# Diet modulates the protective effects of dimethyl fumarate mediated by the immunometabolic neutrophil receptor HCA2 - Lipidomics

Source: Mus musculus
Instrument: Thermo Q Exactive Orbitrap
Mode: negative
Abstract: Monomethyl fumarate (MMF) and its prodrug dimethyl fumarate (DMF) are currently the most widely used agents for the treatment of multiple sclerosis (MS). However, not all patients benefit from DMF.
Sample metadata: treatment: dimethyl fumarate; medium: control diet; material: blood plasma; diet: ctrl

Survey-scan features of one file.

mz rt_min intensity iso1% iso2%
1055.6249 15.61 5.7e4 - -
1325.5671 15.61 4.9e4 55 -
1391.5494 15.61 4.9e4 - -
1123.6125 15.61 4.9e4 - -
1486.5486 15.61 4.8e4 - -
1145.6574 15.61 4.6e4 - -
1527.5219 15.61 4.6e4 - -
1011.6467 15.61 4.5e4 - -
1054.6265 15.61 4.5e4 - -
1459.5368 15.61 4.4e4 - -
1395.5589 15.61 3.8e4 - -
944.6758 15.65 1.1e5 59 -
734.4991 15.65 9.1e4 - -
1415.5954 15.65 8.0e4 77 48
1551.5704 15.65 6.4e4 66 -
1213.6466 15.65 5.5e4 - -
1540.5697 15.65 5.2e4 - -
1461.5413 15.65 5.2e4 - -
1418.5642 15.65 4.5e4 64 -
1619.5590 15.65 4.3e4 78 -
1284.6060 15.65 4.1e4 - -
957.7432 15.67 7.8e4 63 -
527.1282 15.67 4.0e4 - -
792.5935 15.70 1.9e5 44 -
640.5909 15.70 1.3e5 46 -
1564.9091 15.70 1.3e5 94 48
1383.8750 15.70 1.1e5 88 37
804.5770 15.70 8.1e4 56 -
832.6217 15.70 7.5e4 - -
1451.8632 15.70 6.0e4 58 -
895.6653 15.70 4.9e4 - -
657.5810 15.70 4.6e4 - -
898.5833 15.70 3.9e4 - -
864.6152 15.72 1.8e5 57 -
822.6039 15.72 9.1e4 60 -
594.5854 15.72 7.8e4 40 -
1632.8957 15.72 6.1e4 86 -
714.8454 15.72 5.4e4 - -
700.6048 15.77 4.1e5 - -
1279.6190 15.77 9.4e4 65 -
703.6075 15.77 6.2e4 - -
824.6166 15.77 6.2e4 29 -
778.6202 15.77 4.7e4 - -
842.6310 15.77 4.0e4 - -
886.6581 15.80 5.8e5 52 16
939.6834 15.80 3.9e5 53 21
901.6665 15.80 3.4e5 52 14
727.6239 15.80 2.4e5 53 -
773.6564 15.80 2.4e5 51 16
1007.6707 15.80 2.1e5 63 21
969.6542 15.80 2.1e5 50 14
752.5632 15.80 1.9e5 53 -
811.6712 15.80 1.7e5 - -
1075.6585 15.80 1.7e5 64 -
637.5917 15.80 1.5e5 - -
1143.6451 15.80 1.3e5 61 -
1036.7567 15.80 1.2e5 61 -
820.6263 15.80 1.1e5 - -
954.6463 15.80 1.0e5 62 -
726.5477 15.80 9.9e4 44 -
754.6604 15.80 8.1e4 46 -
1212.6354 15.80 7.3e4 - -
1241.6012 15.80 6.9e4 62 -
971.7353 15.80 6.9e4 - -
1309.5891 15.80 6.8e4 - -
1022.6337 15.80 5.7e4 66 -
1039.7267 15.80 5.3e4 - -
1377.5781 15.80 4.7e4 - -
990.7491 15.80 4.4e4 - -
826.6360 15.80 4.1e4 - -
854.6769 15.84 6.9e5 55 -
782.6104 15.84 4.2e5 44 -
678.6076 15.84 3.0e5 48 13
808.6707 15.84 3.0e5 54 -
692.6230 15.84 2.4e5 47 -
632.6013 15.84 2.1e5 44 -
646.6176 15.84 1.5e5 48 -
1037.6416 15.84 1.3e5 65 -
1105.6272 15.84 1.1e5 69 -
695.5979 15.84 1.1e5 43 -
922.6588 15.84 9.3e4 56 -
892.6469 15.84 9.3e4 50 -
1173.6141 15.84 8.7e4 50 -
744.5949 15.84 8.1e4 56 -
668.5787 15.84 8.0e4 - -
682.5949 15.84 7.7e4 - -
850.5993 15.84 7.1e4 - -
709.6135 15.84 6.9e4 - -
885.7129 15.84 5.7e4 53 -
1104.7427 15.84 4.9e4 - -
918.5891 15.84 4.7e4 - -
1090.6216 15.84 4.7e4 70 -
986.5757 15.84 4.0e4 - -
928.8384 15.84 3.9e4 - -
856.6264 15.88 4.0e5 53 -
812.6667 15.88 3.6e5 50 -
924.6152 15.88 8.8e4 65 -
875.6587 15.88 4.8e4 - -
1060.5934 15.88 4.7e4 - -
816.6158 15.91 2.6e5 46 -
